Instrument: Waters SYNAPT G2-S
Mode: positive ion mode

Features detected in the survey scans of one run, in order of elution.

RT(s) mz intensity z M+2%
191 103.0548 7.6e4 1 -
191 210.0502 3.4e4 1 -
191 166.0867 2.3e4 1 -
191 584.1701 1.6e4 - -
196 417.2445 2.7e4 1 4
196 615.1727 1.2e4 - -
200 250.0935 2.9e5 1 -
200 307.0646 2.5e5 - -
200 153.0411 1.4e5 - -
200 136.0623 1.4e5 1 -
200 110.0354 1.3e4 - -
204 464.0802 5.3e4 - -
208 645.1286 1.3e4 1 20
212 188.0709 2.7e5 1 1
212 146.0605 1.5e5 1 1
212 144.0812 4.2e4 1 -
212 118.0656 4.2e4 1 -
212 249.0611 2.7e4 1 -
212 170.0603 2.0e4 1 -
212 227.0790 1.7e4 1 -
220 310.1281 3.1e4 1 -
234 137.0460 1.4e4 - -
241 250.0934 2.8e5 1 -
241 136.0622 1.5e5 1 -
241 290.1593 1.8e4 - -
246 550.1246 2.8e4 1 -
246 242.0997 2.3e4 1 -
249 404.1601 4.8e4 1 -
249 232.1544 2.1e4 - -
249 382.1787 1.3e4 - -
254 407.1095 3.4e4 1 6
258 368.0936 2.0e5 1 9
258 390.0755 1.2e5 1 -
258 239.0516 7.0e4 - -
258 385.1276 5.9e4 1 5
258 191.0484 5.1e4 - -
258 252.0724 3.2e4 - -
258 293.0619 1.8e4 - -
258 434.0389 1.7e4 - -
258 412.0571 1.5e4 - -
